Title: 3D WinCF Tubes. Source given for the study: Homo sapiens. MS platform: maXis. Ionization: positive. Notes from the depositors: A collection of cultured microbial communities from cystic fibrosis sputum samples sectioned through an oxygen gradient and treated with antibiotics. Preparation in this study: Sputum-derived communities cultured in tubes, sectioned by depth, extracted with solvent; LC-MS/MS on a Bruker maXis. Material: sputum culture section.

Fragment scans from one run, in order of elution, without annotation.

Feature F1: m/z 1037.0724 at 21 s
m/z=116.0696 i=100; m/z=117.0739 i=8; m/z=175.1196 i=18; m/z=176.1167 i=11; m/z=190.0132 i=7; m/z=213.0733 i=11; m/z=683.8342 i=7; m/z=852.8881 i=7; m/z=922.0072 i=47; m/z=923.0118 i=12

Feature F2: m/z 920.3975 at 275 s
m/z=136.9567 i=77; m/z=286.1779 i=95; m/z=329.1900 i=85; m/z=561.3049 i=100; m/z=669.3215 i=87; m/z=696.0479 i=80; m/z=698.9144 i=77; m/z=717.9880 i=89; m/z=733.7979 i=77; m/z=827.2969 i=82

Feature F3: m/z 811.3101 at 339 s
m/z=156.0757 i=10; m/z=184.0734 i=11; m/z=238.1243 i=10; m/z=284.1907 i=11; m/z=338.9452 i=11; m/z=421.3221 i=11; m/z=425.1330 i=100; m/z=426.1383 i=14; m/z=427.1355 i=24; m/z=499.2817 i=10

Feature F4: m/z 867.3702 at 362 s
m/z=82.9499 i=6; m/z=109.0965 i=6; m/z=152.0049 i=6; m/z=273.1639 i=7; m/z=437.1983 i=7; m/z=453.1678 i=100; m/z=454.1703 i=39; m/z=455.1670 i=14; m/z=485.3486 i=6; m/z=778.8450 i=6

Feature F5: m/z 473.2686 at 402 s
m/z=244.0875 i=7; m/z=280.9427 i=8; m/z=313.2747 i=16; m/z=338.2209 i=7; m/z=353.2660 i=16; m/z=415.2228 i=13; m/z=433.0848 i=8; m/z=433.2319 i=100; m/z=433.2805 i=14; m/z=434.2307 i=13

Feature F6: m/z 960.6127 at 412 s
m/z=339.2904 i=42; m/z=340.2944 i=12; m/z=419.2584 i=8; m/z=462.2995 i=22; m/z=480.1774 i=8; m/z=480.3065 i=100; m/z=481.3128 i=27; m/z=482.3093 i=10; m/z=482.3570 i=19; m/z=503.3096 i=8

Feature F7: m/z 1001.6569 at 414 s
m/z=104.1069 i=17; m/z=184.0730 i=12; m/z=440.4005 i=8; m/z=518.3105 i=10; m/z=518.3649 i=9; m/z=522.3542 i=100; m/z=523.3541 i=22; m/z=524.3539 i=11; m/z=544.3372 i=30; m/z=560.3164 i=12

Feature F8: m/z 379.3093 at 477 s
m/z=105.0689 i=8; m/z=171.0926 i=7; m/z=181.9247 i=7; m/z=182.0837 i=15; m/z=183.1063 i=8; m/z=184.0706 i=7; m/z=192.0878 i=7; m/z=195.0924 i=13; m/z=361.4253 i=8; m/z=379.3078 i=100

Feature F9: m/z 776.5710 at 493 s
m/z=125.0956 i=8; m/z=146.9792 i=9; m/z=184.0722 i=100; m/z=185.0764 i=16; m/z=186.0908 i=8; m/z=210.0847 i=7; m/z=328.8691 i=8; m/z=520.5076 i=6; m/z=721.4808 i=19; m/z=774.5654 i=11

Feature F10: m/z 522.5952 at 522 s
m/z=104.0688 i=14; m/z=107.0877 i=11; m/z=112.1111 i=11; m/z=118.0885 i=11; m/z=184.0726 i=13; m/z=239.2299 i=11; m/z=240.1655 i=14; m/z=324.1494 i=11; m/z=391.3425 i=11; m/z=522.5960 i=100

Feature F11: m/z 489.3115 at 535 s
m/z=91.0599 i=13; m/z=136.0486 i=13; m/z=152.0564 i=13; m/z=152.0882 i=12; m/z=218.1152 i=12; m/z=247.1968 i=12; m/z=259.9013 i=13; m/z=263.2320 i=13; m/z=436.0892 i=10; m/z=489.3121 i=100

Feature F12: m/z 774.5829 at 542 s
m/z=86.0959 i=10; m/z=127.1116 i=6; m/z=184.0737 i=100; m/z=185.0767 i=10; m/z=185.0982 i=6; m/z=265.2652 i=10; m/z=291.2044 i=7; m/z=631.5587 i=7; m/z=633.5890 i=9; m/z=634.5756 i=8

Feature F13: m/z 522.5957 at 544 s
m/z=178.0951 i=7; m/z=212.0980 i=9; m/z=259.2034 i=10; m/z=264.2615 i=8; m/z=270.3121 i=9; m/z=333.1552 i=10; m/z=398.2707 i=8; m/z=504.5103 i=11; m/z=506.5261 i=8; m/z=522.5973 i=100

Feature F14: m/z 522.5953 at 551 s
m/z=168.0409 i=11; m/z=184.0707 i=8; m/z=270.3152 i=7; m/z=345.4281 i=7; m/z=350.2440 i=7; m/z=365.2488 i=8; m/z=367.6728 i=8; m/z=369.1570 i=9; m/z=501.1670 i=9; m/z=522.5957 i=100

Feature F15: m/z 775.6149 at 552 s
m/z=109.1014 i=6; m/z=184.0733 i=100; m/z=185.0794 i=9; m/z=214.1118 i=6; m/z=308.2896 i=7; m/z=339.2895 i=7; m/z=599.5055 i=8; m/z=632.5711 i=7; m/z=633.5804 i=17; m/z=721.4736 i=8

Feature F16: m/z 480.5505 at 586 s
m/z=90.0874 i=11; m/z=98.9882 i=16; m/z=144.1009 i=13; m/z=184.0758 i=13; m/z=188.0700 i=10; m/z=226.2183 i=12; m/z=254.2821 i=12; m/z=282.3235 i=12; m/z=478.4337 i=10; m/z=480.5490 i=100

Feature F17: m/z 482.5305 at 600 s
m/z=164.1038 i=14; m/z=228.2296 i=12; m/z=228.2687 i=13; m/z=254.2873 i=15; m/z=255.2829 i=16; m/z=309.7683 i=13; m/z=368.3521 i=18; m/z=409.8105 i=16; m/z=480.5479 i=100; m/z=482.5322 i=66

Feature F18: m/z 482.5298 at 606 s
m/z=155.1188 i=14; m/z=156.9937 i=13; m/z=226.2514 i=27; m/z=242.2838 i=13; m/z=254.2844 i=26; m/z=282.3109 i=23; m/z=292.1854 i=16; m/z=395.3131 i=15; m/z=480.5507 i=100; m/z=482.5301 i=53

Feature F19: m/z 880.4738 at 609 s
m/z=264.2678 i=43; m/z=284.0069 i=19; m/z=305.9782 i=100; m/z=306.9735 i=18; m/z=307.9791 i=21; m/z=518.4964 i=43; m/z=536.4971 i=41; m/z=604.5355 i=23; m/z=808.5700 i=21; m/z=880.4790 i=36

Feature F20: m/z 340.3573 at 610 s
m/z=88.0789 i=21; m/z=116.1054 i=12; m/z=135.1160 i=14; m/z=144.1371 i=12; m/z=165.0703 i=14; m/z=184.0737 i=22; m/z=237.1165 i=12; m/z=264.1169 i=12; m/z=264.2688 i=14; m/z=340.3587 i=100

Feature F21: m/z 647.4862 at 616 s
m/z=91.0658 i=16; m/z=135.0860 i=17; m/z=184.0791 i=16; m/z=250.2544 i=15; m/z=262.2568 i=20; m/z=264.2712 i=23; m/z=391.2425 i=19; m/z=645.4682 i=34; m/z=645.6050 i=15; m/z=647.4878 i=100

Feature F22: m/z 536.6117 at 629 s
m/z=121.1061 i=12; m/z=151.1218 i=12; m/z=174.1461 i=12; m/z=281.2943 i=18; m/z=282.2796 i=100; m/z=283.2817 i=44; m/z=284.2905 i=12; m/z=299.3065 i=29; m/z=379.8014 i=11; m/z=536.6131 i=39

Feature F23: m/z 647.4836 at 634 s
m/z=175.1542 i=9; m/z=222.9768 i=10; m/z=257.2527 i=10; m/z=264.2667 i=15; m/z=314.2827 i=11; m/z=335.2178 i=23; m/z=336.2709 i=10; m/z=494.5570 i=11; m/z=645.4610 i=44; m/z=647.4836 i=100

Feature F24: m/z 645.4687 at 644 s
m/z=151.0092 i=17; m/z=255.0914 i=18; m/z=264.2733 i=22; m/z=333.2032 i=19; m/z=335.2098 i=17; m/z=373.1872 i=17; m/z=390.3643 i=17; m/z=643.2753 i=19; m/z=643.5392 i=21; m/z=645.4689 i=100

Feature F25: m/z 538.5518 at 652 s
m/z=101.0594 i=12; m/z=176.0611 i=12; m/z=281.2935 i=20; m/z=282.2790 i=100; m/z=283.2829 i=24; m/z=299.3088 i=23; m/z=300.3069 i=14; m/z=521.3052 i=12; m/z=536.5792 i=40; m/z=536.6114 i=39

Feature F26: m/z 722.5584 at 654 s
m/z=127.0716 i=14; m/z=195.0036 i=14; m/z=242.2845 i=12; m/z=266.2551 i=12; m/z=315.1945 i=15; m/z=542.4911 i=19; m/z=543.4957 i=25; m/z=605.5555 i=29; m/z=666.4894 i=23; m/z=722.5577 i=100

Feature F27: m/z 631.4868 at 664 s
m/z=152.1074 i=12; m/z=162.0493 i=10; m/z=248.1815 i=12; m/z=265.2508 i=11; m/z=319.2206 i=11; m/z=337.2810 i=11; m/z=461.4188 i=11; m/z=492.0354 i=14; m/z=629.4742 i=46; m/z=631.4893 i=100

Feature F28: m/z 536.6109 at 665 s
m/z=83.0528 i=16; m/z=224.2369 i=16; m/z=239.9090 i=16; m/z=282.2782 i=100; m/z=283.2845 i=16; m/z=299.3065 i=18; m/z=420.1627 i=16; m/z=520.5681 i=15; m/z=534.5359 i=16; m/z=536.6105 i=38

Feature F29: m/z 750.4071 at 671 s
m/z=184.0729 i=13; m/z=313.2704 i=8; m/z=606.5654 i=8; m/z=615.4930 i=11; m/z=709.3807 i=100; m/z=710.3813 i=63; m/z=711.3804 i=52; m/z=712.3901 i=19; m/z=747.4855 i=9; m/z=748.5164 i=12

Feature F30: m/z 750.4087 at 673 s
m/z=184.0737 i=7; m/z=385.2716 i=6; m/z=463.2175 i=8; m/z=605.5513 i=7; m/z=694.5044 i=7; m/z=709.3799 i=100; m/z=710.3827 i=54; m/z=711.3782 i=38; m/z=712.3817 i=9; m/z=748.6108 i=7

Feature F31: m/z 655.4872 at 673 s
m/z=264.2785 i=12; m/z=273.2631 i=14; m/z=282.2809 i=12; m/z=283.2603 i=12; m/z=283.2870 i=13; m/z=317.2081 i=13; m/z=421.4329 i=14; m/z=588.5237 i=21; m/z=653.5259 i=15; m/z=655.4878 i=100

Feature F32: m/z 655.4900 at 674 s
m/z=184.0812 i=13; m/z=195.0164 i=14; m/z=205.1323 i=16; m/z=269.1440 i=14; m/z=316.3160 i=14; m/z=439.3201 i=14; m/z=456.3268 i=14; m/z=588.5419 i=15; m/z=589.4828 i=21; m/z=655.4895 i=100

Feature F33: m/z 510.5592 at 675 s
m/z=255.2838 i=18; m/z=256.2641 i=22; m/z=264.2683 i=10; m/z=270.3229 i=12; m/z=284.2958 i=21; m/z=469.3708 i=9; m/z=487.7823 i=9; m/z=493.5240 i=9; m/z=508.5795 i=100; m/z=510.5586 i=59

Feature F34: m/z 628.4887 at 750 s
m/z=147.0125 i=9; m/z=151.1091 i=10; m/z=162.0522 i=17; m/z=204.0378 i=9; m/z=233.0380 i=10; m/z=259.0494 i=10; m/z=264.2714 i=10; m/z=339.2928 i=11; m/z=560.5005 i=100; m/z=561.5010 i=50

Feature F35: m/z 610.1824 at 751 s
m/z=147.0172 i=17; m/z=149.0418 i=19; m/z=221.0854 i=14; m/z=239.0934 i=25; m/z=281.0548 i=19; m/z=285.0073 i=48; m/z=299.0620 i=42; m/z=301.0504 i=14; m/z=355.0671 i=100; m/z=356.0706 i=33

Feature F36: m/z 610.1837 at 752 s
m/z=221.0832 i=55; m/z=222.0827 i=28; m/z=239.0949 i=56; m/z=240.0955 i=31; m/z=285.0095 i=46; m/z=299.0630 i=53; m/z=355.0710 i=100; m/z=356.0725 i=36; m/z=357.0713 i=51; m/z=419.0002 i=29

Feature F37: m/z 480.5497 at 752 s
m/z=148.9594 i=12; m/z=210.0821 i=13; m/z=243.2810 i=13; m/z=254.2876 i=16; m/z=284.3351 i=13; m/z=343.0605 i=13; m/z=361.1726 i=13; m/z=449.8540 i=14; m/z=464.5227 i=17; m/z=480.5537 i=100

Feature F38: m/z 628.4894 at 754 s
m/z=560.5007 i=100; m/z=561.5041 i=39; m/z=562.5089 i=11; m/z=563.5192 i=4

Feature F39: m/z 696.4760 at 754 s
m/z=90.9746 i=6; m/z=116.0710 i=5; m/z=189.1597 i=5; m/z=234.2203 i=5; m/z=450.1575 i=6; m/z=560.4985 i=100; m/z=561.5009 i=40; m/z=562.4998 i=6; m/z=563.5070 i=6; m/z=694.6274 i=6

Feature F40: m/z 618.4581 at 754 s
m/z=82.9427 i=23; m/z=155.1781 i=12; m/z=218.9205 i=13; m/z=547.5121 i=13; m/z=551.2955 i=13; m/z=560.4998 i=100; m/z=561.5002 i=32; m/z=562.5130 i=17; m/z=615.5671 i=27; m/z=616.5836 i=19

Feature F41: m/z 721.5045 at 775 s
m/z=146.9810 i=9; m/z=153.0947 i=9; m/z=213.1292 i=9; m/z=341.3055 i=11; m/z=440.2202 i=10; m/z=441.2405 i=10; m/z=542.5004 i=10; m/z=606.5494 i=15; m/z=607.3943 i=22; m/z=685.4376 i=100

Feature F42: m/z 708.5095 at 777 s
m/z=495.2657 i=84; m/z=496.2554 i=14; m/z=551.3254 i=86; m/z=552.3298 i=38; m/z=553.3419 i=15; m/z=607.3907 i=100; m/z=608.3939 i=45; m/z=609.3923 i=11; m/z=663.4514 i=75; m/z=664.4536 i=25
